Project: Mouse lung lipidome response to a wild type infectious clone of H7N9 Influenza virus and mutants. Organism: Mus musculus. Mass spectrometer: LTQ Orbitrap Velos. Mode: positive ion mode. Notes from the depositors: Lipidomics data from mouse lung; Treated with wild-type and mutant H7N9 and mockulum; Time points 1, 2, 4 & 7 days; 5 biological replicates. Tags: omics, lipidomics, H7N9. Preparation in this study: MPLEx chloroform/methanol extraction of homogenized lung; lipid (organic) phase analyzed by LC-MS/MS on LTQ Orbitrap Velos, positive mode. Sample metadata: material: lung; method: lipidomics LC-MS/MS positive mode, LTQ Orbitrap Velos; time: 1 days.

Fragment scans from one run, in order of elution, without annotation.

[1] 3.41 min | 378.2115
strong (>30%): 296.8903
medium (5-30%): 187.1071 296.0145 313.2057 345.2549 346.2045 360.3233 378.2065
weak (<5%): 188.1070 237.2538 277.1243 297.7731 319.0910 322.1948

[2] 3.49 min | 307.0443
strong (>30%): 174.9736
medium (5-30%): 247.1131 262.8998 289.2645 289.9494
weak (<5%): 149.1338 167.0956 176.0041 224.9676 251.0999 274.9016

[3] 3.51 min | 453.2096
strong (>30%): 453.2095
medium (5-30%): 98.9756 125.0077 130.9983 136.9407 195.8568 196.8676 212.8389 261.0680 272.8952 274.9379 287.2802 417.1403
weak (<5%): 433.9110

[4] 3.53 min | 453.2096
strong (>30%): 276.9431 278.0271 295.1997 354.9839 370.8479 387.8444 392.9181 408.7939 420.8183 435.0695 436.0085
medium (5-30%): 137.1253 179.1317 274.2400 274.9523 317.0004 330.8564 341.9263 351.0299 355.9557 380.3704 391.8659 395.1245 404.9554 409.4560 425.7851 427.1813 436.8841

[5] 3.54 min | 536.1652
strong (>30%): 149.0449 281.0512 299.0619 415.0366
medium (5-30%): 147.0657 167.0552 221.0842 223.0633 239.0951 326.9657 341.0183 344.9764 359.0287
weak (<5%): 225.0428 355.0714 503.1088

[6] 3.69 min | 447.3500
strong (>30%): 140.9967 289.0859 307.0995 431.0349
medium (5-30%): 99.0562 148.9550 430.0546
weak (<5%): 343.1515 431.9413

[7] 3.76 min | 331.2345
strong (>30%): 185.0424
medium (5-30%): 187.0760 199.0717 256.1447 274.1409
weak (<5%): 185.8562 252.9367 255.0247 288.1432 313.1443

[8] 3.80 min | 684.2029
strong (>30%): 149.0448 221.0842 341.0177 355.0694 359.0284 429.0883
medium (5-30%): 223.0628 225.0427 239.0943 281.0515 285.0096 299.0618 400.9834 418.9950
weak (<5%): 129.9512 167.0544 202.1356 342.0117 388.7163 415.0383 475.0074 494.7377 538.3046 619.6263

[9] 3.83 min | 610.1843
strong (>30%): 149.0449 221.0842 222.0846 281.0517 285.0097 286.0094 299.0627 300.0623 355.0699 356.0702
medium (5-30%): 147.0664 167.0551 226.0433 239.0946 240.0956 266.9988 267.9991 268.9782 282.0511 344.9722 345.9769 400.9852 401.9845 419.0007 419.9956
weak (<5%): 187.1619 469.9897 558.2715

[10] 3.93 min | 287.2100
strong (>30%): 177.0676 287.2081
medium (5-30%): 155.1180 255.1817
weak (<5%): 97.0051 116.0708 224.9661 270.1812

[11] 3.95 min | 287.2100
strong (>30%): 176.9927 255.0915
medium (5-30%): 227.0987 242.0670 269.1556 270.1806
weak (<5%): 177.9969 184.9932 207.8839 228.2470 231.9297 241.0100 256.0360

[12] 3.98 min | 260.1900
strong (>30%): 201.0213
medium (5-30%): 85.0290 215.0459 228.0901 242.2035 243.0637
weak (<5%): 99.1054 210.0075 215.8898 218.9384 233.2439 251.1020

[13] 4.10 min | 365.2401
strong (>30%): 174.1487 256.1291
medium (5-30%): 224.1028 288.1552
weak (<5%): 156.1385 232.1901

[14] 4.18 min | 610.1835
strong (>30%): 285.0098 355.0700
medium (5-30%): 149.0449 184.0733 221.0845 239.0948 281.0513 299.0619 344.9769 400.9847 415.0368 418.9951
weak (<5%): 104.1070 167.0554 266.9991 425.3293

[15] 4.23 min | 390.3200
strong (>30%): 288.1920 289.1953
medium (5-30%): 113.0614 116.0709 117.0743 199.1438 200.1482 244.1373 245.1498
weak (<5%): 124.1382 148.0873 196.9008 304.0660 310.1230 318.2698 346.0992 351.7749 384.7762

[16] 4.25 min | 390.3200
strong (>30%): 155.1501 227.1599 289.2089 345.2978 372.3308
medium (5-30%): 169.0812 199.1927 200.1865 225.2121 288.2393 290.2308 295.2346 309.2015 326.6663 327.3557 344.4042 358.2502 373.3995
weak (<5%): 107.0171 113.0538 173.0920 195.1701 218.2184 240.1970 303.2880 342.2310 346.1912 359.2104

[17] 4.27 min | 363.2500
strong (>30%): 247.0332 345.2935
medium (5-30%): 148.9797 265.1815 318.3491 327.3153 346.1907
weak (<5%): 162.9052 167.0680 247.8662 273.9632 317.2242 319.2438 331.2888

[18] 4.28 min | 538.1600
strong (>30%): 149.0450 281.0513 283.0485 299.0618 300.0625 301.0590 346.9741
medium (5-30%): 147.0652 150.0441 151.0418 167.0551 221.0848 223.0797 225.0419 282.0515 328.9651 343.0179 344.9746 345.9789 361.0272 417.0353
weak (<5%): 101.8655 280.8995 337.6661 357.0685 359.0302 414.0550 416.0370

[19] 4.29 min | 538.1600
strong (>30%): 505.1208 521.1473
medium (5-30%): 280.9989 282.1092 282.9980 520.2505
weak (<5%): 475.3536

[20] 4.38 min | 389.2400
strong (>30%): 288.1540
medium (5-30%): 185.0597 199.0726 243.0466 314.2342 357.1796
weak (<5%): 115.9963 211.1020 245.0894 289.2381 300.1928 344.2537 346.1840 371.3063

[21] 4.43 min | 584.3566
strong (>30%): 412.1920 466.2436 534.3216 552.3082 566.3277
medium (5-30%): 183.9847 434.1961 516.3994 548.4277
weak (<5%): 521.3913 535.4649 567.3869

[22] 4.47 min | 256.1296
strong (>30%): 238.1809
medium (5-30%): 182.1162 196.2212 199.1093 203.1206 207.8204 210.1330 211.1922 212.1218 215.7909 220.2032 224.1689 229.1883 239.1214
weak (<5%): 115.0901 117.9227 136.0910 144.1563 149.1713 150.0285 158.1055 168.0540 170.0515 175.0704 183.1541 186.0344 197.1086 209.2172

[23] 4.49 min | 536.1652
strong (>30%): 149.0449 281.0513 299.0619 415.0369
medium (5-30%): 167.0553 221.0843 223.0635 239.0948 326.9652 341.0183 344.9762 359.0286
weak (<5%): 147.0657 225.0427 355.0705 503.1074

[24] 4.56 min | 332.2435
strong (>30%): 315.1524
medium (5-30%): 85.0870 145.0603 199.1458 255.0911 256.2315 273.1432 274.1131 275.1684 288.1106 290.1274 291.2409 297.0849 316.2423
weak (<5%): 86.0722 93.0426 145.9673 153.0895 154.1318 179.1853 187.0807 203.1046 218.9253 235.1582 260.2621 269.1328 301.3290 305.2255

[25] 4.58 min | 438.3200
strong (>30%): 245.2427 285.1649 325.2104 343.2286 357.2308 375.3119 393.2908 420.2330
medium (5-30%): 131.0855 153.0849 183.0668 205.0672 209.0496 211.2090 227.1667 235.1494 237.1669 253.1810 259.1762 263.2143 267.2137 271.1323 277.2702 279.2330 289.2636 307.1921 317.3062 421.2798

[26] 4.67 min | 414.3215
strong (>30%): 155.0168 219.0878 251.1877 301.1548 319.2861 333.2120 351.1641 396.2561
medium (5-30%): 183.1121 201.0586 221.0807 265.2220 283.2098 301.9278 315.2180 326.9526 337.2174 369.2126 397.3709
weak (<5%): 159.0244 171.1427 179.0784 197.1245 199.1854 201.9522 249.1078 254.9663 351.8503

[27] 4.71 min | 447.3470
strong (>30%): 141.0536 289.0759 307.2204 431.1302
medium (5-30%): 99.1026 389.3145 429.2164 430.1320
weak (<5%): 149.0022 167.0867 303.1854 311.2162 342.4012 352.3819 370.2643 383.4681 384.3766 402.2054 404.1952 412.2815

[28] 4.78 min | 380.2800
strong (>30%): 317.1463 335.2010
medium (5-30%): 299.2304 318.0254 362.2322 363.1904
weak (<5%): 306.1795 344.3667 348.2708

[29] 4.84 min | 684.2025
strong (>30%): 149.0448 221.0844 225.0430 285.0099 341.0182 355.0703 359.0288 429.0887
medium (5-30%): 167.0558 223.0639 239.0956 281.0509 299.0622 400.9856 418.9943
weak (<5%): 131.8908 145.1859 147.0653 162.1195 207.0321 209.0127 324.9831 402.2574 415.0364 474.9992

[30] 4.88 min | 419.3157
strong (>30%): 127.0042 275.0803 293.1377
medium (5-30%): 85.0745 149.0453 265.3158 356.2893 374.2903 401.2829 402.1723
weak (<5%): 111.1371 113.0553 169.0936 214.0416 289.2244 293.9710 299.2284 302.9672 317.3446 320.2018 328.3647 344.1829 359.2125 361.1650 362.3044 363.0839 373.4566 383.1015
